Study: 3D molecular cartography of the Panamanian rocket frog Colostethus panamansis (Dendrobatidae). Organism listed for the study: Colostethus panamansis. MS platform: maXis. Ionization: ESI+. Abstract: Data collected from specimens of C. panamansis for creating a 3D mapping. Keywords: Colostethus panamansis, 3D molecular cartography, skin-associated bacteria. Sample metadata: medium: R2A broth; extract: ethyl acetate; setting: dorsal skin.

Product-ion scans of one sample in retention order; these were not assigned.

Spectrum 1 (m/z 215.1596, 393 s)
Peak	MZ	I(rel)
1	99.0002	47
2	99.1131	46
3	109.0912	32
4	116.0881	104
5	127.1048	155
6	133.9601	34
7	155.0429	31
8	155.1048	999
9	156.1075	37
10	180.1119	35

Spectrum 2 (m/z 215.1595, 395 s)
Peak	MZ	I(rel)
1	116.0870	128
2	127.1094	212
3	155.1032	999
4	156.1060	126
5	169.1002	84
6	170.1444	59
7	202.9999	51
8	208.1387	71

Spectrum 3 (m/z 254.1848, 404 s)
Peak	MZ	I(rel)
1	98.0757	133
2	110.0852	65
3	115.1037	61
4	122.1149	65
5	125.0882	104
6	149.1135	72
7	155.1060	374
8	156.1126	53
9	158.0932	46
10	167.1432	208
11	168.1433	54
12	184.1089	51
13	193.1286	72
14	195.1437	999
15	196.1441	273
16	197.1385	55
17	212.1888	46
18	236.9719	61

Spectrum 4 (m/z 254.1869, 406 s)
Peak	MZ	I(rel)
1	98.0755	63
2	100.0908	28
3	125.0900	128
4	126.0895	20
5	142.1043	24
6	154.0961	20
7	167.1434	174
8	194.1552	63
9	195.1436	999
10	196.1429	119
11	237.1677	29

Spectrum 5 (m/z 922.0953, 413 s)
Peak	MZ	I(rel)
1	136.0812	999
2	172.1383	595
3	214.1512	642
4	329.1366	503
5	348.1278	589
6	360.1290	457
7	478.0114	496
8	503.3967	490
9	527.3491	602
10	556.9256	648
11	575.8899	549
12	623.3068	780
13	678.0507	628
14	692.0842	642
15	701.4953	490
16	753.3965	463
17	827.9663	490
18	875.2448	483

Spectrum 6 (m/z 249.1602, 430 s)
Peak	MZ	I(rel)
1	102.0691	52
2	121.0938	58
3	136.0815	999
4	136.1064	46
5	153.1266	43
6	158.1017	54
7	161.0032	39
8	165.1331	45
9	174.1319	74
10	186.1040	40
11	186.1377	100
12	189.1410	111
13	202.0058	46
14	203.0027	57
15	204.1298	90
16	214.1355	41
17	219.1567	176
18	221.1732	52

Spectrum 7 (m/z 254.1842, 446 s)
Peak	MZ	I(rel)
1	98.0739	103
2	116.0881	39
3	125.0876	152
4	136.0797	192
5	137.0848	49
6	138.0828	33
7	144.0862	31
8	151.1007	48
9	153.1030	34
10	167.1442	170
11	168.1472	69
12	169.1596	274
13	194.1556	51
14	194.1935	32
15	195.1030	34
16	195.1411	999
17	196.1616	54
18	197.1550	184

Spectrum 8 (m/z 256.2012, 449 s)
Peak	MZ	I(rel)
1	98.0727	160
2	124.1322	175
3	125.0879	181
4	127.0979	88
5	131.0918	62
6	135.1043	69
7	146.0916	90
8	152.1371	109
9	165.9233	67
10	167.1446	164
11	169.1599	300
12	170.1650	217
13	195.1405	620
14	196.1445	99
15	197.1584	999
16	198.1618	66
17	228.1571	69
18	254.1842	64

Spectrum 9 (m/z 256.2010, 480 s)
Peak	MZ	I(rel)
1	98.0735	82
2	100.0927	24
3	115.1068	24
4	124.1283	45
5	127.1046	41
6	141.1253	24
7	152.1306	132
8	153.1888	26
9	156.1376	28
10	162.1149	24
11	169.1591	450
12	170.1631	55
13	197.1586	999
14	198.1617	110
15	199.1606	27
16	239.1899	60
17	240.1242	27
18	240.1904	29

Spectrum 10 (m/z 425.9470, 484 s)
Peak	MZ	I(rel)
1	136.0836	135
2	141.0150	77
3	153.1216	74
4	192.1387	88
5	198.1399	73
6	202.1129	84
7	212.9595	96
8	216.1243	75
9	245.7947	70
10	249.9115	190
11	250.9152	130
12	267.9214	479
13	268.9308	359
14	285.9387	999
15	287.9440	83
16	310.9473	153
17	320.9352	83
18	326.2336	82

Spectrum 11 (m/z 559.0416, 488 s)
Peak	MZ	I(rel)
1	98.9994	299
2	123.0049	51
3	129.1233	21
4	141.0163	639
5	142.0344	30
6	159.0298	56
7	169.0114	70
8	187.0286	999
9	187.0614	70
10	188.0325	47
11	189.0370	52
12	206.1057	21
13	291.6997	22
14	295.7226	30
15	302.6915	23
16	323.6884	27
17	373.0494	38
18	379.2261	24

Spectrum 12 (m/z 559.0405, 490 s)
Peak	MZ	I(rel)
1	98.9985	160
2	141.0144	467
3	169.0140	33
4	187.0264	999
5	188.0365	36
6	373.0555	54
7	482.2792	21

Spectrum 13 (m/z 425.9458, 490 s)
Peak	MZ	I(rel)
1	116.0898	77
2	196.1309	74
3	205.9580	118
4	230.9668	83
5	231.8895	69
6	247.9081	87
7	249.9078	280
8	250.9235	161
9	254.1449	118
10	260.9251	69
11	267.8841	80
12	267.9229	617
13	268.9271	608
14	285.9359	999
15	286.9410	157
16	292.9345	79
17	310.9441	102
18	338.9617	88

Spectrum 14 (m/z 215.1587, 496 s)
Peak	MZ	I(rel)
1	107.0761	64
2	125.0902	303
3	126.0971	42
4	131.0923	33
5	133.1003	69
6	134.0975	42
7	136.0761	37
8	153.0848	46
9	157.1156	28
10	158.0907	28
11	170.0927	23
12	173.1343	106
13	174.1335	31
14	175.1563	23
15	195.1068	68
16	196.1070	23
17	198.1277	47
18	215.1617	999

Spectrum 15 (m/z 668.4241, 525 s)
Peak	MZ	I(rel)
1	167.1061	50
2	183.1757	45
3	184.1348	110
4	195.1068	50
5	201.1530	91
6	211.1746	42
7	212.1341	477
8	213.1368	55
9	229.1509	47
10	229.1889	999
11	230.1921	117
12	309.1920	62
13	326.2190	63
14	337.2381	50
15	343.2492	51
16	423.2901	38
17	440.3166	388
18	441.3183	90

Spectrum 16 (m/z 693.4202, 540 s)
Peak	MZ	I(rel)
1	136.0817	445
2	155.1039	78
3	169.1584	64
4	197.1568	60
5	226.1859	45
6	229.1861	60
7	245.1580	38
8	254.1269	86
9	254.1887	83
10	266.1502	59
11	272.2004	141
12	329.2324	91
13	337.2367	111
14	348.1235	999
15	349.1287	110
16	365.2349	89
17	422.2662	101
18	590.4172	54

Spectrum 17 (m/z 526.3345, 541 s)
Peak	MZ	I(rel)
1	120.1005	62
2	167.1036	61
3	169.1585	999
4	170.1612	113
5	185.1227	60
6	195.1108	60
7	197.1563	338
8	198.1613	63
9	201.1527	83
10	217.1873	60
11	266.1518	117
12	282.1877	62
13	292.1745	279
14	293.1745	55
15	310.1859	296
16	314.2538	276
17	315.2578	79
18	381.2726	156

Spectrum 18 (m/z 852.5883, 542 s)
Peak	MZ	I(rel)
1	120.0963	245
2	136.0814	353
3	209.1229	158
4	226.1499	186
5	229.1891	257
6	244.1659	328
7	254.1359	176
8	314.2534	254
9	315.2183	157
10	341.2414	190
11	348.1236	999
12	349.1172	194
13	360.2451	301
14	367.2556	164
15	442.2943	593
16	622.1226	165
17	850.5455	277
18	850.6169	202

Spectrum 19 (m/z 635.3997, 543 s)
Peak	MZ	I(rel)
1	181.1259	39
2	183.1752	42
3	195.1416	50
4	209.1249	34
5	211.1746	43
6	217.1502	400
7	218.1525	33
8	294.2230	35
9	296.2048	89
10	297.2102	26
11	314.2185	999
12	315.2222	160
13	316.2257	29
14	348.1222	34
15	391.2929	56
16	419.2936	68
17	427.3220	58
18	617.4233	26

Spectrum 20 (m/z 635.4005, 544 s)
Peak	MZ	I(rel)
1	183.1771	39
2	195.1422	44
3	209.1249	31
4	211.1737	46
5	217.1515	501
6	218.1544	25
7	244.1652	26
8	268.2044	29
9	294.2278	35
10	296.2042	87
11	314.2190	999
12	315.2215	141
13	391.2920	40
14	419.2945	54
15	420.2905	22
16	427.3189	56
17	617.4286	21

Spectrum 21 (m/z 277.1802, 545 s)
Peak	MZ	I(rel)
1	106.0789	141
2	107.0623	137
3	114.1073	113
4	119.0681	195
5	121.0834	196
6	136.0942	813
7	168.1078	290
8	171.1380	181
9	173.1188	117
10	185.1339	544
11	186.1361	132
12	204.1669	294
13	205.1723	105
14	219.0914	130
15	231.1462	999
16	232.1396	228
17	233.0043	125
18	237.1486	105

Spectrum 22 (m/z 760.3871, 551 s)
Peak	MZ	I(rel)
1	185.1178	105
2	203.1326	999
3	204.1341	122
4	211.1755	56
5	213.1189	896
6	214.1236	109
7	229.1896	63
8	247.1462	80
9	274.1798	95
10	284.1663	444
11	285.1723	71
12	372.2149	57
13	486.2917	272
14	487.2547	357
15	488.2596	143
16	518.3329	59
17	558.3104	79
18	559.3052	69

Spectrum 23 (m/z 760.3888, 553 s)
Peak	MZ	I(rel)
1	136.0815	148
2	203.1326	999
3	204.1371	101
4	211.1750	153
5	213.1202	908
6	214.1183	140
7	215.1723	90
8	229.1874	237
9	274.1814	112
10	284.1663	476
11	285.1687	95
12	348.1225	186
13	439.3528	106
14	486.2926	161
15	487.2546	308
16	488.2580	78
17	558.3032	126
18	757.5009	83

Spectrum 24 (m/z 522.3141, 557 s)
Peak	MZ	I(rel)
1	114.1094	174
2	128.1257	948
3	136.0928	160
4	148.0825	224
5	185.1928	250
6	198.1403	179
7	205.1282	128
8	211.1805	139
9	212.1615	196
10	213.1910	211
11	227.2096	999
12	230.1743	220
13	247.1655	406
14	248.1881	204
15	255.2077	396
16	263.2144	175
17	311.2413	165
18	402.2834	170

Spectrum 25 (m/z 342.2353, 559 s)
Peak	MZ	I(rel)
1	98.1117	51
2	126.0808	47
3	129.0841	157
4	132.1231	122
5	133.1272	54
6	138.1119	122
7	139.1120	50
8	150.0670	42
9	155.1422	104
10	183.1401	999
11	184.1449	123
12	195.1406	52
13	197.1569	466
14	198.1600	45
15	209.1237	100
16	211.1380	41
17	211.1694	62
18	250.1774	44

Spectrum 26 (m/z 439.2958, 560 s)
Peak	MZ	I(rel)
1	116.0860	105
2	158.0826	48
3	178.0975	80
4	179.1028	90
5	183.1380	364
6	183.1764	64
7	190.1069	45
8	196.1253	74
9	201.1570	43
10	211.1427	53
11	211.1779	52
12	212.1225	51
13	215.1727	85
14	224.1127	54
15	225.1158	69
16	229.1898	999
17	230.1901	149
18	297.1265	51

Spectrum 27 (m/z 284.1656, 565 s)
Peak	MZ	I(rel)
1	103.0714	30
2	124.0932	36
3	130.0850	999
4	131.0883	115
5	132.0963	33
6	159.1154	44
7	170.0839	123
8	211.0866	24

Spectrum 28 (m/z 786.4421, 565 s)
Peak	MZ	I(rel)
1	213.1187	571
2	214.1239	69
3	229.1891	999
4	230.1522	26
5	230.1918	117
6	238.1552	45
7	247.1467	44
8	256.1652	40
9	284.1700	231
10	285.1757	46
11	300.2367	59
12	372.2190	45
13	487.2542	272
14	488.2576	43
15	512.3487	113
16	513.3527	48
17	558.3022	112
18	559.3042	25

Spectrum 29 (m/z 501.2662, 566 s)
Peak	MZ	I(rel)
1	102.0704	200
2	116.0864	80
3	130.0704	480
4	148.0831	480
5	153.1284	87
6	195.1103	129
7	197.1591	999
8	198.1585	138
9	213.1131	160
10	225.1592	208
11	241.1175	782
12	242.1243	82
13	259.1316	936
14	260.1325	129
15	267.1748	93
16	277.1415	163
17	354.2166	103
18	499.2849	79

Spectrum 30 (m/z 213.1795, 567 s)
Peak	MZ	I(rel)
1	97.0627	56
2	98.0755	54
3	100.0556	59
4	112.0189	56
5	113.0512	266
6	114.1078	154
7	126.1532	81
8	138.0386	63
9	140.1625	999
10	141.1660	151
11	162.1211	60
12	165.0557	54
13	168.1635	179
14	170.1335	83
15	185.1898	198
16	186.2197	60
17	193.1653	54
18	211.1767	55

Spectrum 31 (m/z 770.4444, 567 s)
Peak	MZ	I(rel)
1	199.1354	217
2	213.1944	82
3	217.1660	438
4	227.1363	505
5	228.1409	143
6	245.1528	465
7	246.1515	88
8	254.1221	87
9	280.1674	130
10	326.2196	139
11	344.2332	999
12	345.2421	205
13	360.2496	121
14	427.2630	101
15	492.3117	93
16	512.2811	85
17	588.3820	94
18	653.3942	91

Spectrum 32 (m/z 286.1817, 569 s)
Peak	MZ	I(rel)
1	126.0751	134
2	130.0841	999
3	130.1167	65
4	131.0872	180
5	152.1314	58
6	154.1076	64
7	154.9407	73
8	167.0978	62
9	168.0912	106
10	169.1001	115
11	170.9415	143
12	188.9503	99
13	196.1142	78
14	198.1474	59
15	224.1165	369
16	226.2527	65
17	267.1257	742
18	268.1312	161

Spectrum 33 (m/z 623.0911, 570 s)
Peak	MZ	I(rel)
1	269.9787	48
2	289.9862	65
3	330.0074	50
4	332.0025	94
5	352.0133	69
6	354.0107	45
7	374.0224	49
8	394.0287	226
9	414.0394	114
10	416.0337	117
11	456.0547	192
12	458.0495	60
13	476.0655	204
14	478.0611	382
15	479.0600	65
16	540.0868	999
17	541.0912	114
18	558.1006	355

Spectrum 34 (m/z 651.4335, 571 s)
Peak	MZ	I(rel)
1	126.0733	49
2	167.1425	51
3	183.1771	206
4	195.1426	59
5	211.1759	252
6	239.1748	61
7	254.1302	55
8	268.2421	45
9	280.2433	299
10	308.2419	234
11	322.2252	274
12	323.2236	53
13	330.2506	269
14	331.2529	45
15	409.3065	61
16	419.2940	67
17	427.3188	999
18	428.3242	182

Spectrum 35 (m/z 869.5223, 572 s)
Peak	MZ	I(rel)
1	183.1764	34
2	199.1382	73
3	217.1677	322
4	218.1680	36
5	227.1369	297
6	245.1634	65
7	247.1644	34
8	326.2242	68
9	344.2321	999
10	345.2378	131
11	379.2539	107
12	471.2991	80
13	491.3138	46
14	498.3448	93
15	499.3428	44
16	526.3435	108
17	588.3882	246
18	589.3943	106

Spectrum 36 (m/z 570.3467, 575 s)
Peak	MZ	I(rel)
1	97.0444	22
2	136.0822	206
3	183.1387	45
4	195.1432	69
5	213.1522	28
6	217.1645	29
7	225.1590	68
8	263.1780	999
9	264.1830	138
10	308.2086	49
11	314.2318	26
12	360.2452	901
13	361.2491	238
14	362.2489	32

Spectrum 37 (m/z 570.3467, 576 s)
Peak	MZ	I(rel)
1	98.0736	27
2	126.0719	28
3	136.0823	203
4	166.1113	21
5	167.1437	28
6	183.1416	57
7	195.1405	35
8	211.1379	24
9	225.1582	46
10	230.1504	24
11	263.1783	999
12	264.1819	153
13	308.2040	66
14	314.2353	22
15	360.2456	973
16	361.2509	187
17	362.2539	22

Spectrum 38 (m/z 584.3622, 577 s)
Peak	MZ	I(rel)
1	120.0981	246
2	168.0966	60
3	181.1234	142
4	183.1782	253
5	184.1801	64
6	209.0162	177
7	209.1220	180
8	211.1744	109
9	214.0989	91
10	229.1887	999
11	230.1932	91
12	245.1716	80
13	256.1444	86
14	314.2071	60
15	330.2652	60
16	376.2803	152
17	398.2260	83
18	558.0970	64

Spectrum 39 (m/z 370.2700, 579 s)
Peak	MZ	I(rel)
1	98.0764	999
2	98.1223	110
3	99.0006	229
4	114.0464	106
5	120.0995	149
6	126.0755	363
7	126.1067	116
8	135.0506	84
9	141.0154	173
10	170.2014	86
11	197.1222	98
12	201.1508	90
13	211.1763	613
14	256.1345	90
15	258.1707	100
16	267.0791	90
17	274.1530	87
18	368.2160	87

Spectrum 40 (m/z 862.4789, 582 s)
Peak	MZ	I(rel)
1	166.1091	108
2	169.1590	220
3	197.1566	195
4	209.1241	75
5	263.1778	999
6	264.1824	126
7	326.2209	636
8	327.2272	60
9	372.2103	347
10	373.2098	67
11	392.2421	60
12	443.2950	265
13	444.2954	68
14	471.2925	310
15	472.2926	68
16	588.3879	126
17	600.3527	226
18	601.3573	79

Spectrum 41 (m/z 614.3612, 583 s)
Peak	MZ	I(rel)
1	102.0701	198
2	130.0694	109
3	132.1209	127
4	173.1167	139
5	197.1572	999
6	198.1589	201
7	211.1388	80
8	213.1197	124
9	225.1563	409
10	229.0987	90
11	231.1306	171
12	241.1155	372
13	243.1708	566
14	259.1302	325
15	261.1854	79
16	308.2079	120
17	326.2200	79
18	354.2190	412

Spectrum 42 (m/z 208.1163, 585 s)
Peak	MZ	I(rel)
1	102.9511	57
2	103.0700	315
3	109.0887	28
4	116.0822	34
5	118.0723	35
6	120.0990	999
7	121.0998	101
8	134.0971	33
9	135.1229	35
10	142.0846	49
11	144.0651	51
12	149.0787	42
13	160.0673	44
14	161.0949	47
15	163.1479	41
16	182.1257	32

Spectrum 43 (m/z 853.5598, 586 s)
Peak	MZ	I(rel)
1	183.1766	999
2	184.1813	161
3	211.1754	427
4	231.2050	158
5	266.1553	458
6	324.2772	302
7	385.2423	728
8	413.2449	937
9	414.2517	218
10	441.3712	472
11	442.3737	136
12	510.3125	397
13	511.3171	198
14	595.4141	603
15	596.4177	250
16	623.4122	895
17	624.4120	194
18	736.5125	196

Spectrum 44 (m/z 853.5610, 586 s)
Peak	MZ	I(rel)
1	183.1784	832
2	211.1758	421
3	229.1882	274
4	266.1551	512
5	324.2751	291
6	385.2456	999
7	386.2470	256
8	413.2455	874
9	414.2472	207
10	441.3752	507
11	482.3125	287
12	510.3130	600
13	511.2898	175
14	595.4116	557
15	596.4127	409
16	623.4117	633
17	624.4200	195
18	736.5125	332

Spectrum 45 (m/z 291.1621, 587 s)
Peak	MZ	I(rel)
1	98.0749	999
2	123.0618	66
3	126.0719	241
4	126.1168	70
5	139.1290	63
6	146.0543	86
7	152.1348	82
8	159.1088	90
9	171.1196	74
10	176.0815	64
11	179.0809	65
12	183.1557	78
13	184.1005	85
14	191.0458	66
15	202.1231	111
16	242.2829	117
17	247.1686	83
18	252.1473	64

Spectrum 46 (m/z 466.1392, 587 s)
Peak	MZ	I(rel)
1	97.1097	60
2	112.0686	74
3	120.0987	135
4	123.0980	54
5	171.1033	58
6	178.0986	465
7	179.0949	99
8	185.0841	54
9	190.1011	270
10	208.1162	472
11	209.0113	54
12	213.0454	66
13	236.1118	213
14	239.0820	64
15	245.1304	68
16	254.1263	999
17	255.1308	129
18	288.1649	94

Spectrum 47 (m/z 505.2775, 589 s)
Peak	MZ	I(rel)
1	102.0715	330
2	120.0978	331
3	132.9218	150
4	141.1235	240
5	163.1147	182
6	166.1100	190
7	169.1223	213
8	185.0899	200
9	211.1392	999
10	212.1441	206
11	231.1499	190
12	237.9620	208
13	239.9802	190
14	255.9744	275
15	265.9691	168
16	281.9601	298
17	444.4137	266
18	449.3411	179

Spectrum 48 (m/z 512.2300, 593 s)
Peak	MZ	I(rel)
1	136.9243	223
2	239.9616	349
3	241.9680	487
4	242.9755	221
5	243.9750	403
6	256.9786	227
7	257.9760	428
8	258.9787	201
9	259.9748	999
10	269.9642	324
11	283.9583	436
12	284.9626	212
13	285.9625	526
14	286.9783	204
15	287.9740	302
16	301.9686	191
17	303.9720	339
18	510.2570	424

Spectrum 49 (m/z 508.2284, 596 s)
Peak	MZ	I(rel)
1	120.0977	464
2	211.1372	290
3	237.9600	351
4	239.9693	612
5	240.9743	447
6	241.9773	732
7	255.9724	848
8	256.9766	423
9	257.9742	999
10	258.9753	244
11	265.9642	220
12	267.9600	497
13	281.9576	399
14	282.9628	276
15	283.9635	529
16	285.9702	400
17	299.9741	340
18	301.9737	310

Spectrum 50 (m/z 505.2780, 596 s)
Peak	MZ	I(rel)
1	120.0976	800
2	132.9234	186
3	141.1196	195
4	166.1146	126
5	169.1244	191
6	173.0829	134
7	211.1382	999
8	213.1186	168
9	237.9669	373
10	238.9598	226
11	239.9780	226
12	255.9736	527
13	256.9774	125
14	265.9607	247
15	281.9594	451
16	283.9737	169
17	299.9706	147
18	444.4214	205

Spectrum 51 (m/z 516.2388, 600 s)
Peak	MZ	I(rel)
1	136.0827	561
2	137.0873	67
3	243.9709	162
4	245.9650	249
5	260.9814	80
6	261.9761	113
7	263.9790	257
8	273.9621	106
9	277.1629	82
10	287.9638	217
11	289.9690	183
12	290.9613	69
13	291.9767	129
14	307.9730	169
15	330.1092	999
16	358.1104	76
17	513.2626	165
18	514.2596	191

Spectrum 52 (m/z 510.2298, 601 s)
Peak	MZ	I(rel)
1	237.9617	319
2	239.9622	546
3	241.9643	792
4	243.9767	433
5	255.9738	599
6	256.9756	477
7	257.9738	740
8	258.9761	428
9	259.9760	999
10	267.9594	296
11	269.9608	548
12	281.9589	311
13	283.9623	542
14	285.9646	814
15	287.9733	378
16	301.9718	319
17	303.9733	364
18	508.2574	395

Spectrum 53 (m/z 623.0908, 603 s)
Peak	MZ	I(rel)
1	287.9898	56
2	289.9863	115
3	291.9814	62
4	330.0097	67
5	332.0024	163
6	333.9978	71
7	352.0114	109
8	394.0289	239
9	396.0267	61
10	414.0376	172
11	416.0358	157
12	456.0558	183
13	458.0513	62
14	476.0680	228
15	478.0600	444
16	540.0861	999
17	541.0922	135
18	558.1017	345

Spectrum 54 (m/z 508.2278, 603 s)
Peak	MZ	I(rel)
1	237.9604	512
2	238.9645	306
3	239.9679	782
4	240.9664	257
5	241.9758	572
6	255.9729	751
7	256.9727	402
8	257.9742	999
9	259.9763	320
10	265.9576	284
11	267.9612	565
12	281.9574	443
13	282.9591	269
14	283.9593	532
15	285.9759	354
16	299.9707	303
17	300.9679	253
18	301.9686	291

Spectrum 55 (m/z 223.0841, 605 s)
Peak	MZ	I(rel)
1	118.0589	367
2	141.0973	312
3	145.1230	422
4	149.1212	521
5	161.0651	387
6	163.0759	304
7	165.0504	312
8	176.1029	288
9	176.1425	296
10	177.0993	336
11	177.1303	316
12	182.0979	320
13	184.9486	296
14	191.0301	999
15	193.0224	355
16	194.0747	332
17	207.0609	932
18	209.0389	604

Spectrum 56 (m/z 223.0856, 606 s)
Peak	MZ	I(rel)
1	107.0631	301
2	108.0578	245
3	109.0967	260
4	119.1066	251
5	137.0933	319
6	139.1083	334
7	148.1212	322
8	151.1438	414
9	161.0675	245
10	162.0797	304
11	163.0685	399
12	164.1202	446
13	171.0742	269
14	191.0294	999
15	194.0740	476
16	196.9985	272
17	207.0655	650
18	209.0418	958

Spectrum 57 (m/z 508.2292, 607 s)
Peak	MZ	I(rel)
1	132.9232	182
2	134.9226	250
3	237.9606	436
4	238.9620	275
5	239.9648	756
6	240.9718	226
7	241.9740	581
8	255.9741	564
9	256.9757	423
10	257.9754	999
11	259.9744	267
12	265.9630	259
13	267.9603	278
14	281.9560	363
15	283.9615	437
16	285.9750	277
17	299.9711	239
18	301.9698	487

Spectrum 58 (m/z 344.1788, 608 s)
Peak	MZ	I(rel)
1	113.0833	80
2	121.1153	99
3	139.1324	84
4	141.1225	837
5	152.0891	88
6	153.0745	80
7	158.1043	95
8	159.1121	81
9	166.1087	90
10	169.1208	189
11	186.1006	103
12	197.1183	95
13	211.1388	542
14	228.0524	81
15	240.2698	999
16	241.2722	182
17	283.1250	79
18	298.2120	81

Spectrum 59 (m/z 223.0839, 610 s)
Peak	MZ	I(rel)
1	135.1157	188
2	137.0897	999
3	138.0949	204
4	139.1127	258
5	149.1624	224
6	162.0743	168
7	177.0868	258
8	177.1079	229
9	179.1485	168
10	181.1609	399
11	183.1037	324
12	191.0279	691
13	193.0196	165
14	194.1429	238
15	197.1630	165
16	207.0661	602
17	209.0415	813
18	210.0327	206

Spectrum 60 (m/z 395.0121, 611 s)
Peak	MZ	I(rel)
1	190.0380	86
2	193.1158	78
3	202.1220	120
4	209.0126	999
5	209.1601	75
6	211.1807	121
7	227.1127	90
8	228.1176	73
9	230.1250	83
10	235.0974	89
11	277.1445	74
12	296.1223	91
13	307.1273	88
14	338.1755	86
15	346.2864	81
16	393.1707	92
17	393.2288	78
18	393.2730	79

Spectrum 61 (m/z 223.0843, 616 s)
Peak	MZ	I(rel)
1	105.0903	131
2	118.0014	102
3	136.0133	105
4	149.0926	109
5	150.1000	102
6	155.0406	162
7	167.0560	102
8	169.0604	196
9	179.1518	101
10	179.9890	104
11	191.0286	916
12	192.0332	112
13	193.0256	85
14	207.0649	698
15	208.0634	245
16	209.0424	999
17	210.0433	255
18	215.0218	103

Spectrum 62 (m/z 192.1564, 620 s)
Peak	MZ	I(rel)
1	107.0648	241
2	109.0787	58
3	117.0877	61
4	118.0792	53
5	119.0666	999
6	120.0720	76
7	121.0883	59
8	132.0987	67
9	135.0639	236
10	139.1025	56
11	144.0607	47
12	147.1553	39
13	149.0792	57
14	150.1249	48

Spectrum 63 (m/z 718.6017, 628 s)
Peak	MZ	I(rel)
1	209.0108	173
2	234.8784	95
3	265.2873	202
4	308.3410	104
5	352.2133	111
6	508.2584	104
7	530.2516	132
8	533.2402	102
9	534.2480	152
10	549.2082	114
11	551.2146	98
12	553.2209	265
13	575.5703	141
14	576.5908	92
15	577.6053	999
16	578.6099	534
17	579.6259	109
18	611.3655	102

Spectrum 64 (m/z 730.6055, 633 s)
Peak	MZ	I(rel)
1	150.8798	86
2	194.1173	123
3	229.1866	101
4	237.1327	77
5	265.2891	103
6	295.1395	138
7	325.3215	83
8	415.2495	85
9	455.2682	84
10	471.2575	104
11	510.2545	113
12	545.2351	92
13	589.6059	999
14	590.6103	428
15	591.6090	112
16	591.6391	156
17	727.5252	153
18	728.5287	88

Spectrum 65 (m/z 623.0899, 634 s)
Peak	MZ	I(rel)
1	289.9872	81
2	290.9730	50
3	332.0009	121
4	333.9979	90
5	352.0094	89
6	392.0305	42
7	394.0300	231
8	396.0270	62
9	414.0382	131
10	416.0338	167
11	456.0569	183
12	458.0539	60
13	476.0656	209
14	478.0614	358
15	479.0612	50
16	540.0858	999
17	541.0891	106
18	558.1013	255

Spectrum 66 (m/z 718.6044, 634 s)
Peak	MZ	I(rel)
1	130.0691	64
2	136.1402	74
3	164.9532	77
4	237.2606	69
5	239.2664	131
6	260.1642	69
7	265.2938	79
8	401.2672	71
9	409.0930	65
10	533.2367	74
11	534.2737	63
12	551.2233	102
13	553.2255	150
14	575.5876	220
15	577.6017	999
16	578.6093	463
17	579.6219	80
18	580.6214	77

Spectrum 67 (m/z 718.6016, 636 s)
Peak	MZ	I(rel)
1	120.1086	73
2	126.0746	72
3	135.1364	107
4	192.0950	83
5	230.9986	111
6	239.2780	79
7	265.2910	203
8	324.2261	87
9	437.2610	526
10	438.2622	161
11	511.2735	76
12	532.2339	98
13	551.2066	169
14	553.2255	106
15	575.5908	302
16	576.5939	144
17	577.6046	999
18	578.6129	455

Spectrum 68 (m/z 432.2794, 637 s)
Peak	MZ	I(rel)
1	107.1009	343
2	111.0610	43
3	119.1034	999
4	120.1079	93
5	129.0722	102
6	135.0998	919
7	136.1046	94
8	137.1015	55
9	153.1093	38
10	166.1099	36
11	173.1275	40
12	182.1521	54
13	308.1285	38
14	368.1382	36
15	387.2905	40
16	389.2443	70
17	429.3441	79
18	430.3452	36

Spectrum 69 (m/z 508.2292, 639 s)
Peak	MZ	I(rel)
1	237.9624	291
2	239.9708	716
3	241.9768	625
4	255.9720	594
5	256.9759	456
6	257.9733	999
7	258.9760	238
8	259.9744	287
9	265.9613	316
10	267.9584	389
11	281.9583	271
12	282.9583	242
13	283.9613	497
14	284.9724	273
15	285.9706	347
16	299.9699	313
17	301.9697	462
18	352.1033	257

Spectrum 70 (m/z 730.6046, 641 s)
Peak	MZ	I(rel)
1	98.1187	103
2	110.0826	115
3	121.1124	123
4	135.1365	149
5	209.0134	142
6	227.0663	93
7	229.1827	102
8	230.9981	150
9	265.2838	129
10	294.1052	92
11	300.1924	92
12	328.1787	106
13	414.2747	115
14	453.2207	93
15	469.3003	92
16	589.6043	999
17	590.6118	637
18	591.6207	332

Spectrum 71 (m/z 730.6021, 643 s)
Peak	MZ	I(rel)
1	139.1204	60
2	164.9476	61
3	168.0926	75
4	184.1075	59
5	187.1336	77
6	222.0667	78
7	230.9963	65
8	295.1434	151
9	311.1695	61
10	316.2455	60
11	323.1271	72
12	357.2202	105
13	365.2549	67
14	490.3183	60
15	543.2631	67
16	589.6024	999
17	590.6078	340
18	591.6248	209

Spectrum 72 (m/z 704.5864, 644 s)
Peak	MZ	I(rel)
1	113.0748	67
2	226.0899	70
3	233.2567	61
4	239.2742	163
5	281.1836	67
6	294.3206	163
7	314.3236	79
8	325.3235	98
9	335.2234	62
10	379.3130	65
11	438.2418	60
12	497.2712	85
13	510.2583	66
14	516.2672	84
15	531.1547	88
16	563.5865	999
17	564.5881	404
18	565.5782	75

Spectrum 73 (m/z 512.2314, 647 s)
Peak	MZ	I(rel)
1	134.9229	191
2	136.9245	326
3	225.9673	197
4	239.9614	421
5	241.9657	828
6	243.9765	666
7	256.9779	183
8	257.9732	550
9	258.9760	318
10	259.9750	999
11	267.9622	230
12	269.9590	463
13	283.9552	322
14	284.9626	210
15	285.9603	734
16	287.9750	511
17	303.9708	338
18	510.2587	393

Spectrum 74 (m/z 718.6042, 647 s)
Peak	MZ	I(rel)
1	151.1769	45
2	184.9882	44
3	201.1562	53
4	209.0110	56
5	239.2734	48
6	265.2903	39
7	308.3369	70
8	314.3258	39
9	391.2029	47
10	531.2610	44
11	532.2426	55
12	550.2115	40
13	553.2421	64
14	575.5931	121
15	576.5970	65
16	577.6046	999
17	578.6061	507
18	579.6217	78
